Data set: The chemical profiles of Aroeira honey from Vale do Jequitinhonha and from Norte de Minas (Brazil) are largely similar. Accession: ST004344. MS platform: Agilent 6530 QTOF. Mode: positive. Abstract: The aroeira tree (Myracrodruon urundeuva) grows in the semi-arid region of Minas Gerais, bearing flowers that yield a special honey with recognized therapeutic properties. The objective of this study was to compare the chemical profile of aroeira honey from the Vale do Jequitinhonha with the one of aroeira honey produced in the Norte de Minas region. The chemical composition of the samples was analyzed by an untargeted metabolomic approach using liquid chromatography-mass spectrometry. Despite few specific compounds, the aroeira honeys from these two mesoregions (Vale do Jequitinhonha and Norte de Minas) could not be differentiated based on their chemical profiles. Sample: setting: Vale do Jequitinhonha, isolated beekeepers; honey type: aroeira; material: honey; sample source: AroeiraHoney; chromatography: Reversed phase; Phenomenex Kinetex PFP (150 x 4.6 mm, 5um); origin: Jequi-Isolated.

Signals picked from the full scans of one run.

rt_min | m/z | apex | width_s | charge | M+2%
1.18 | 252.829 | 2.3e3 | 2 | - | -
1.18 | 441.801 | 2.0e3 | 3 | - | -
1.18 | 297.240 | 1.8e3 | 6 | - | -
1.18 | 325.271 | 1.0e3 | 6 | - | -
1.19 | 135.080 | 1.1e3 | 9 | - | -
1.19 | 163.038 | 1.1e3 | 4 | - | -
1.19 | 161.060 | 4.1e3 | 19 | - | -
1.19 | 151.029 | 1.5e3 | 4 | - | -
1.19 | 280.161 | 1.1e3 | 3 | - | -
1.19 | 123.117 | 1.1e3 | 4 | - | -
1.19 | 135.116 | 9.5e2 | 5 | - | -
1.20 | 371.315 | 1.9e3 | 5 | - | -
1.20 | 213.184 | 1.2e3 | 5 | - | -
1.20 | 101.059 | 9.9e2 | 6 | - | -
1.21 | 271.205 | 1.1e3 | 7 | - | -
1.22 | 167.034 | 2.8e3 | 44 | - | -
1.22 | 111.044 | 2.7e3 | 20 | - | -
1.22 | 127.039 | 2.5e3 | 21 | - | -
1.23 | 392.288 | 2.0e3 | 38 | - | -
1.23 | 161.095 | 1.2e3 | 5 | - | -
1.23 | 271.263 | 1.1e3 | 6 | - | -
1.24 | 331.320 | 1.6e3 | 12 | - | -
1.24 | 121.088 | 1.1e3 | 4 | - | -
1.25 | 250.087 | 2.0e3 | 11 | - | -
1.25 | 273.184 | 1.8e3 | 5 | - | -
1.25 | 105.034 | 1.5e3 | 15 | - | -
1.25 | 338.342 | 1.1e3 | 13 | - | -
1.28 | 381.145 | 4.0e3 | 54 | 1 | -
1.28 | 110.071 | 2.0e3 | 43 | - | -
1.29 | 126.951 | 1.4e3 | 12 | - | -
1.30 | 447.347 | 1.1e3 | 15 | - | -
1.32 | 419.316 | 2.2e3 | 46 | - | -
1.32 | 107.070 | 1.2e3 | 5 | - | -
1.32 | 114.066 | 1.0e3 | 6 | - | -
1.33 | 122.097 | 3.9e3 | 3 | - | -
1.33 | 279.159 | 3.0e3 | 18 | - | -
1.33 | 125.929 | 1.2e3 | 4 | - | -
1.33 | 107.086 | 1.1e3 | 4 | - | -
1.33 | 259.198 | 1.0e3 | 5 | - | -
1.34 | 273.184 | 2.1e3 | 5 | - | -
1.34 | 179.070 | 1.9e3 | 17 | - | -
1.34 | 273.219 | 1.5e3 | 13 | - | -
1.34 | 223.098 | 1.0e3 | 6 | - | -
1.35 | 371.320 | 1.4e3 | 15 | - | -
1.35 | 142.905 | 1.0e3 | 5 | - | -
1.35 | 271.265 | 1.4e3 | 5 | - | -
1.35 | 315.158 | 1.2e3 | 9 | - | -
1.35 | 285.223 | 9.7e2 | 7 | - | -
1.35 | 273.223 | 9.7e2 | 4 | - | -
1.37 | 132.004 | 1.3e3 | 10 | - | -
1.39 | 133.064 | 1.4e3 | 5 | - | -
1.41 | 234.149 | 1.2e3 | 14 | - | -
1.41 | 134.943 | 1.0e3 | 6 | - | -
1.43 | 110.976 | 1.3e3 | 9 | - | -
1.44 | 141.003 | 1.1e3 | 12 | - | -
1.46 | 109.029 | 3.2e3 | 12 | - | -
1.47 | 285.221 | 9.6e2 | 4 | - | -
1.49 | 240.943 | 2.2e3 | 23 | - | -
1.50 | 198.929 | 1.1e3 | 5 | - | -
1.51 | 331.319 | 1.5e3 | 15 | - | -
1.52 | 125.928 | 1.3e3 | 3 | - | -
1.53 | 122.096 | 3.2e3 | 3 | - | -
1.53 | 109.945 | 1.8e3 | 3 | - | -
1.53 | 104.009 | 1.5e3 | 25 | - | -
1.53 | 329.173 | 1.5e3 | 5 | - | -
1.53 | 315.157 | 1.4e3 | 5 | - | -
1.53 | 273.222 | 1.1e3 | 5 | - | -
1.53 | 422.328 | 1.0e3 | 11 | - | -
1.54 | 297.240 | 2.1e3 | 6 | 1 | -
1.54 | 109.102 | 1.9e3 | 3 | - | -
1.54 | 105.070 | 1.2e3 | 3 | - | -
1.54 | 198.933 | 1.1e3 | 10 | - | -
1.55 | 273.184 | 1.8e3 | 24 | - | -
1.55 | 371.316 | 1.6e3 | 24 | - | -
1.55 | 259.201 | 1.2e3 | 2 | - | -
1.59 | 263.236 | 9.6e2 | 14 | - | -
1.62 | 419.312 | 1.6e3 | 4 | - | -
1.62 | 134.942 | 9.7e2 | 12 | - | -
1.63 | 134.893 | 1.5e3 | 34 | - | -
1.63 | 126.967 | 9.7e2 | 13 | - | -
1.64 | 106.972 | 1.4e3 | 16 | - | -
1.64 | 382.145 | 1.1e3 | 14 | - | -
1.65 | 129.055 | 1.4e3 | 20 | - | -
1.65 | 331.316 | 1.1e3 | 4 | - | -
1.66 | 122.097 | 3.4e3 | 2 | - | -
1.66 | 109.943 | 2.2e3 | 3 | - | -
1.66 | 123.116 | 9.9e2 | 11 | - | -
1.67 | 301.196 | 1.2e3 | 4 | - | -
1.67 | 124.040 | 9.9e2 | 7 | - | -
1.68 | 315.160 | 1.4e3 | 4 | - | -
1.68 | 151.028 | 1.2e3 | 9 | - | -
1.68 | 102.944 | 1.0e3 | 6 | - | -
1.69 | 279.160 | 2.9e3 | 30 | 1 | -
1.69 | 135.080 | 1.4e3 | 5 | - | -
1.69 | 441.801 | 1.1e3 | 19 | - | -
1.70 | 138.964 | 3.1e3 | 50 | - | -
1.70 | 943.992 | 1.1e3 | 12 | - | -
1.70 | 325.269 | 9.7e2 | 14 | - | -
1.71 | 250.086 | 2.0e3 | 5 | - | -
1.71 | 110.957 | 1.0e3 | 3 | - | -
1.72 | 331.319 | 1.1e3 | 5 | - | -
1.74 | 166.959 | 1.7e3 | 34 | - | -
1.74 | 216.942 | 1.2e3 | 10 | - | -
1.74 | 331.321 | 1.2e3 | 25 | - | -
1.75 | 203.053 | 3.6e3 | 10 | - | -
1.78 | 353.307 | 1.1e3 | 6 | - | -
1.78 | 382.149 | 1.1e3 | 19 | - | -
1.79 | 137.964 | 1.4e3 | 41 | - | -
1.79 | 193.929 | 1.4e3 | 6 | - | -
1.79 | 141.958 | 1.1e3 | 9 | - | -
1.79 | 118.087 | 2.2e3 | 44 | - | -
1.81 | 102.945 | 9.7e2 | 5 | - | -
1.82 | 125.928 | 1.7e3 | 5 | - | -
1.83 | 122.096 | 3.2e3 | 3 | - | -
1.83 | 122.967 | 2.1e3 | 14 | - | -
1.83 | 109.943 | 1.7e3 | 6 | - | -
1.83 | 341.263 | 1.0e3 | 5 | - | -
1.84 | 245.079 | 9.7e2 | 4 | - | -
1.84 | 109.102 | 1.4e3 | 7 | - | -
1.84 | 271.205 | 1.1e3 | 17 | - | -
1.84 | 243.938 | 1.0e3 | 4 | - | -
1.87 | 121.099 | 1.0e3 | 9 | - | -
1.88 | 114.067 | 1.1e3 | 6 | - | -
1.89 | 271.264 | 1.3e3 | 4 | - | -
1.89 | 422.323 | 1.0e3 | 15 | - | -
1.90 | 392.290 | 1.4e3 | 7 | - | -
1.90 | 134.944 | 9.5e2 | 4 | - | -
1.91 | 193.931 | 1.2e3 | 8 | - | -
1.93 | 244.942 | 1.7e3 | 37 | - | -
1.93 | 142.906 | 9.7e2 | 26 | - | -
1.94 | 125.928 | 1.2e3 | 3 | - | -
1.95 | 167.035 | 2.2e3 | 13 | - | -
1.95 | 198.932 | 1.4e3 | 4 | - | -
1.95 | 122.948 | 1.0e3 | 4 | - | -
1.95 | 193.927 | 1.0e3 | 6 | - | -
1.95 | 101.060 | 1.0e3 | 8 | - | -
1.96 | 207.030 | 1.1e3 | 2 | - | -
1.98 | 152.980 | 1.9e3 | 10 | - | -
1.99 | 392.287 | 1.5e3 | 10 | - | -
2.00 | 149.060 | 1.7e3 | 6 | - | -
2.00 | 127.073 | 1.1e3 | 18 | - | -
2.00 | 382.149 | 1.0e3 | 6 | - | -
2.00 | 126.967 | 1.0e3 | 14 | - | -
2.01 | 234.149 | 1.3e3 | 17 | - | -
2.01 | 429.240 | 9.9e2 | 26 | - | -
2.03 | 129.054 | 1.0e3 | 12 | - | -
2.04 | 207.032 | 1.0e3 | 12 | - | -
2.05 | 371.314 | 1.1e3 | 3 | - | -
2.06 | 109.944 | 2.0e3 | 3 | - | -
2.06 | 122.963 | 1.8e3 | 3 | - | -
2.07 | 122.096 | 2.4e3 | 3 | - | -
2.07 | 297.240 | 1.5e3 | 11 | - | -
2.07 | 107.070 | 1.3e3 | 6 | - | -
2.08 | 121.029 | 2.4e3 | 13 | - | -
2.08 | 347.136 | 2.0e3 | 3 | - | -
2.08 | 924.017 | 1.9e3 | 4 | - | -
2.08 | 110.961 | 1.1e3 | 3 | - | -
2.08 | 261.043 | 1.1e3 | 5 | - | -
2.08 | 231.037 | 1.0e3 | 6 | - | -
2.08 | 363.110 | 9.6e2 | 5 | - | -
2.08 | 206.885 | 9.6e2 | 6 | - | -
2.09 | 101.978 | 4.2e3 | 4 | - | -
2.09 | 108.963 | 3.6e3 | 3 | - | -
2.09 | 146.960 | 3.1e3 | 5 | - | -
2.09 | 173.934 | 2.9e3 | 3 | - | -
2.09 | 347.133 | 2.6e3 | 4 | - | -
2.09 | 161.981 | 2.2e3 | 6 | - | -
2.09 | 104.941 | 2.0e3 | 4 | - | -
2.09 | 234.935 | 1.9e3 | 2 | - | -
2.09 | 145.013 | 1.9e3 | 3 | - | -
2.09 | 199.941 | 1.6e3 | 3 | - | -
2.09 | 129.004 | 1.5e3 | 5 | - | -
2.09 | 162.905 | 1.5e3 | 3 | - | -
2.09 | 175.930 | 1.5e3 | 3 | - | -
2.09 | 249.044 | 1.5e3 | 5 | - | -
2.09 | 192.933 | 1.4e3 | 5 | - | -
2.09 | 441.296 | 1.3e3 | 14 | - | -
2.09 | 174.967 | 1.3e3 | 4 | - | -
2.09 | 317.113 | 1.3e3 | 4 | - | -
2.09 | 116.994 | 1.2e3 | 4 | - | -
2.09 | 215.960 | 1.2e3 | 2 | - | -
2.09 | 189.912 | 9.9e2 | 3 | - | -
2.09 | 255.268 | 9.6e2 | 6 | - | -
2.09 | 102.972 | 9.6e2 | 4 | - | -
2.10 | 188.913 | 4.2e3 | 3 | - | -
2.10 | 166.960 | 3.8e3 | 6 | - | -
2.10 | 143.055 | 3.7e3 | 3 | - | -
2.10 | 112.972 | 3.3e3 | 3 | - | -
2.10 | 138.969 | 3.1e3 | 3 | - | -
2.10 | 240.942 | 2.7e3 | 38 | - | -
2.10 | 214.916 | 2.7e3 | 3 | - | -
2.10 | 181.903 | 2.6e3 | 4 | - | -
2.10 | 393.297 | 2.5e3 | 62 | 1 | -
2.10 | 190.910 | 2.3e3 | 3 | - | -
2.10 | 168.895 | 2.3e3 | 4 | - | -
2.10 | 329.172 | 1.9e3 | 5 | - | -
2.10 | 179.902 | 1.7e3 | 4 | - | -
2.10 | 166.896 | 1.6e3 | 4 | - | -
2.10 | 128.024 | 1.3e3 | 3 | - | -
2.10 | 315.158 | 1.3e3 | 9 | - | -
2.10 | 943.991 | 1.2e3 | 6 | - | -
2.10 | 154.906 | 1.1e3 | 6 | - | -
2.10 | 186.039 | 1.0e3 | 4 | - | -
2.10 | 203.931 | 9.8e2 | 3 | - | -
2.10 | 180.879 | 9.5e2 | 5 | - | -
2.11 | 161.979 | 2.6e3 | 4 | - | -
2.11 | 100.956 | 2.3e3 | 5 | - | -
2.11 | 143.970 | 2.0e3 | 5 | - | -
2.11 | 180.903 | 1.7e3 | 5 | - | -
2.11 | 353.302 | 1.4e3 | 14 | - | -
2.11 | 194.930 | 1.4e3 | 4 | - | -
2.11 | 112.956 | 1.4e3 | 9 | - | -
2.11 | 155.019 | 1.3e3 | 4 | - | -
2.11 | 110.977 | 1.2e3 | 6 | - | -
2.11 | 141.958 | 1.1e3 | 11 | - | -
2.11 | 156.958 | 1.1e3 | 5 | - | -
2.11 | 167.895 | 1.1e3 | 3 | - | -
2.11 | 103.945 | 1.0e3 | 5 | - | -
2.11 | 172.873 | 3.0e3 | 4 | - | -
2.11 | 279.158 | 2.1e3 | 11 | - | -
2.11 | 134.942 | 1.4e3 | 6 | - | -
2.11 | 273.185 | 1.4e3 | 6 | - | -
2.11 | 178.885 | 1.3e3 | 3 | - | -
2.12 | 148.956 | 1.0e3 | 3 | - | -
2.13 | 241.944 | 2.1e3 | 64 | - | -
2.13 | 167.033 | 1.8e3 | 8 | - | -
2.13 | 113.964 | 1.5e3 | 6 | - | -
2.14 | 110.035 | 9.7e2 | 2 | - | -
2.15 | 392.287 | 1.3e3 | 6 | - | -
2.16 | 106.972 | 1.3e3 | 10 | - | -
2.16 | 134.893 | 1.3e3 | 8 | - | -
2.16 | 116.932 | 1.5e3 | 7 | - | -
2.16 | 274.141 | 1.5e3 | 6 | - | -
2.16 | 141.002 | 1.1e3 | 6 | - | -
2.17 | 118.087 | 2.2e3 | 5 | - | -
2.18 | 138.964 | 2.3e3 | 6 | - | -
2.18 | 441.800 | 1.3e3 | 5 | - | -
2.18 | 129.055 | 1.2e3 | 5 | - | -
2.18 | 216.939 | 1.2e3 | 2 | - | -
2.18 | 238.117 | 1.1e3 | 4 | - | -
2.20 | 122.097 | 3.6e3 | 3 | - | -
2.20 | 122.966 | 2.6e3 | 7 | - | -
2.20 | 109.943 | 2.0e3 | 3 | - | -
2.20 | 125.929 | 1.6e3 | 2 | - | -
2.20 | 140.956 | 1.5e3 | 3 | - | -
2.22 | 345.146 | 1.4e3 | 9 | - | -
2.22 | 319.116 | 1.1e3 | 3 | - | -
2.22 | 458.278 | 9.6e2 | 6 | - | -
2.23 | 432.767 | 1.4e3 | 2 | - | -
2.23 | 196.878 | 1.2e3 | 4 | - | -
2.23 | 357.241 | 9.6e2 | 3 | - | -
2.24 | 124.923 | 4.2e3 | 2 | - | -
2.24 | 336.844 | 2.7e3 | 3 | - | -
2.24 | 266.842 | 2.2e3 | 3 | - | -
2.24 | 190.911 | 2.0e3 | 2 | - | -
2.24 | 431.242 | 2.0e3 | 6 | - | -
2.24 | 276.872 | 2.0e3 | 3 | - | -
2.24 | 208.884 | 1.9e3 | 3 | - | -
2.24 | 442.795 | 1.8e3 | 2 | - | -
2.24 | 526.756 | 1.4e3 | 2 | - | -
2.24 | 320.869 | 1.4e3 | 3 | - | -
2.24 | 258.899 | 1.2e3 | 4 | - | -
2.24 | 116.891 | 1.1e3 | 4 | - | -
2.25 | 292.846 | 3.5e3 | 2 | - | -
2.25 | 458.771 | 1.1e3 | 2 | - | -
2.25 | 448.745 | 1.1e3 | 2 | - | -
2.26 | 961.965 | 1.5e3 | 6 | - | -
2.26 | 231.988 | 1.2e3 | 2 | - | -
2.26 | 326.817 | 1.2e3 | 4 | - | -
2.26 | 214.850 | 1.1e3 | 3 | - | -
2.27 | 457.272 | 2.3e3 | 7 | - | -
2.27 | 369.279 | 1.7e3 | 6 | - | -
2.27 | 409.272 | 3.4e3 | 7 | 1 | -
2.28 | 356.085 | 2.5e3 | 3 | - | -
2.28 | 202.070 | 2.3e3 | 3 | - | -
2.28 | 262.069 | 1.5e3 | 3 | - | -
2.29 | 246.095 | 3.9e3 | 2 | - | -
2.29 | 315.059 | 1.7e3 | 2 | - | -
2.29 | 113.964 | 1.6e3 | 3 | - | -
2.29 | 110.010 | 1.6e3 | 5 | - | -
2.29 | 126.056 | 1.3e3 | 4 | - | -
2.29 | 114.055 | 1.0e3 | 3 | - | -
2.30 | 156.077 | 4.2e3 | 4 | - | -
2.30 | 190.098 | 3.5e3 | 4 | 1 | -
2.30 | 288.110 | 3.2e3 | 4 | - | -
2.30 | 220.109 | 3.0e3 | 4 | - | -
2.30 | 168.075 | 1.8e3 | 6 | - | -
2.30 | 158.082 | 1.6e3 | 7 | - | -
2.30 | 152.903 | 1.4e3 | 6 | - | -
2.31 | 480.182 | 4.1e3 | 10 | 1 | -
2.31 | 128.951 | 2.3e3 | 7 | - | -
2.31 | 340.112 | 1.8e3 | 5 | - | -
2.31 | 272.123 | 1.4e3 | 4 | - | -
2.31 | 116.930 | 1.0e3 | 6 | - | -
2.32 | 386.167 | 4.1e3 | 4 | - | -
2.32 | 312.130 | 3.1e3 | 3 | - | -
2.32 | 368.156 | 2.4e3 | 8 | - | -
2.32 | 120.953 | 2.4e3 | 7 | - | -
2.32 | 294.118 | 2.3e3 | 3 | - | -
2.32 | 391.284 | 1.8e3 | 8 | - | -
2.32 | 170.082 | 1.5e3 | 10 | - | -
2.32 | 100.932 | 1.4e3 | 8 | - | -
2.32 | 244.942 | 1.3e3 | 10 | - | -
2.32 | 276.107 | 1.2e3 | 4 | - | -
2.32 | 166.959 | 1.1e3 | 6 | - | -
2.32 | 189.160 | 1.0e3 | 5 | - | -
2.32 | 122.060 | 9.7e2 | 4 | - | -
2.32 | 141.960 | 9.6e2 | 6 | - | -
2.33 | 146.081 | 2.6e3 | 5 | - | -
2.33 | 138.965 | 2.3e3 | 6 | - | -
2.33 | 273.107 | 1.0e3 | 4 | - | -
2.33 | 100.957 | 1.0e3 | 7 | - | -
2.33 | 118.920 | 3.6e3 | 5 | - | -
2.33 | 125.035 | 1.1e3 | 7 | - | -
2.33 | 148.097 | 1.0e3 | 3 | - | -
2.34 | 122.097 | 3.0e3 | 5 | - | -
2.34 | 109.944 | 2.6e3 | 2 | - | -
2.34 | 122.966 | 2.2e3 | 3 | - | -
2.34 | 152.072 | 2.2e3 | 4 | - | -
2.34 | 104.008 | 1.6e3 | 3 | - | -
2.34 | 393.297 | 1.4e3 | 8 | - | -
2.34 | 124.085 | 1.3e3 | 4 | - | -
2.34 | 193.929 | 1.1e3 | 5 | - | -
2.34 | 107.068 | 1.1e3 | 2 | - | -
2.34 | 152.979 | 1.1e3 | 7 | - | -
2.34 | 329.171 | 1.0e3 | 5 | - | -
2.35 | 125.927 | 1.2e3 | 2 | - | -
2.35 | 133.926 | 1.1e3 | 7 | - | -
2.36 | 131.930 | 3.0e3 | 7 | - | -
2.36 | 121.030 | 2.1e3 | 5 | - | -
2.36 | 113.059 | 1.2e3 | 2 | - | -
2.36 | 150.111 | 1.0e3 | 4 | - | -
2.36 | 271.262 | 9.6e2 | 4 | - | -
2.37 | 413.266 | 3.5e3 | 8 | - | -
2.37 | 279.158 | 1.9e3 | 5 | - | -
2.37 | 144.981 | 1.7e3 | 3 | - | -
2.37 | 249.045 | 1.3e3 | 4 | - | -
2.37 | 390.185 | 1.3e3 | 3 | - | -
2.38 | 118.087 | 2.7e3 | 6 | - | -
2.38 | 316.995 | 2.5e3 | 3 | - | -
2.38 | 198.124 | 2.2e3 | 2 | - | -
2.38 | 254.996 | 1.9e3 | 3 | - | -
2.38 | 218.103 | 1.7e3 | 8 | - | -
2.38 | 404.098 | 1.5e3 | 4 | - | -
2.38 | 180.976 | 1.4e3 | 2 | - | -
2.38 | 272.966 | 3.7e3 | 4 | - | -
2.38 | 154.135 | 3.6e3 | 3 | - | -
2.38 | 348.130 | 3.5e3 | 4 | - | -
2.38 | 232.125 | 3.4e3 | 4 | - | -
2.38 | 497.058 | 3.1e3 | 4 | - | -
2.38 | 252.142 | 1.8e3 | 5 | - | -
2.38 | 350.144 | 1.6e3 | 3 | - | -
2.38 | 427.193 | 1.5e3 | 3 | - | -
2.38 | 261.112 | 1.5e3 | 4 | - | -
2.38 | 398.167 | 1.4e3 | 4 | - | -
2.38 | 282.147 | 1.4e3 | 4 | - | -
2.38 | 314.134 | 1.4e3 | 4 | - | -
2.38 | 277.049 | 1.2e3 | 4 | - | -
2.38 | 273.185 | 1.0e3 | 4 | - | -
2.38 | 442.192 | 1.0e3 | 4 | - | -
2.38 | 481.080 | 9.9e2 | 2 | - | -
2.38 | 337.174 | 9.7e2 | 8 | - | -
2.38 | 207.030 | 9.5e2 | 7 | - | -
2.39 | 325.071 | 4.0e3 | 3 | - | -
2.39 | 307.060 | 4.0e3 | 3 | - | -
2.39 | 220.081 | 3.6e3 | 6 | - | -
2.39 | 187.018 | 3.6e3 | 3 | - | -
2.39 | 220.116 | 3.2e3 | 4 | - | -
2.39 | 144.021 | 3.2e3 | 3 | - | -
2.39 | 252.107 | 3.1e3 | 5 | - | -
2.39 | 126.948 | 3.1e3 | 3 | - | -
2.39 | 124.992 | 2.9e3 | 6 | - | -
2.39 | 229.029 | 2.4e3 | 3 | - | -
2.39 | 428.181 | 2.4e3 | 3 | - | -
2.39 | 458.187 | 2.4e3 | 5 | - | -
2.39 | 176.969 | 2.3e3 | 3 | - | -
2.39 | 174.077 | 2.3e3 | 3 | - | -
2.39 | 114.055 | 2.3e3 | 10 | - | -
2.39 | 202.108 | 2.2e3 | 3 | - | -
2.39 | 259.041 | 2.2e3 | 3 | - | -
2.39 | 154.085 | 2.1e3 | 2 | - | -
2.39 | 508.164 | 2.1e3 | 3 | - | -
2.39 | 101.008 | 1.7e3 | 8 | - | -
2.39 | 388.122 | 1.7e3 | 3 | - | -
2.39 | 172.974 | 1.6e3 | 3 | - | -
2.39 | 167.025 | 1.5e3 | 4 | - | -
2.39 | 126.971 | 1.5e3 | 4 | - | -
2.39 | 169.025 | 1.3e3 | 3 | - | -
2.39 | 156.959 | 1.2e3 | 5 | - | -
2.39 | 412.180 | 1.1e3 | 4 | - | -
2.39 | 129.013 | 1.1e3 | 3 | - | -
2.39 | 462.173 | 1.0e3 | 9 | - | -
2.39 | 320.134 | 9.7e2 | 5 | - | -
2.39 | 295.062 | 9.6e2 | 2 | - | -
2.40 | 161.028 | 4.0e3 | 6 | - | -
2.40 | 216.980 | 3.9e3 | 8 | - | -
2.40 | 234.990 | 3.6e3 | 4 | - | -
2.40 | 290.123 | 2.6e3 | 6 | - | -
2.40 | 405.049 | 2.6e3 | 3 | - | -
2.40 | 140.987 | 2.1e3 | 6 | - | -
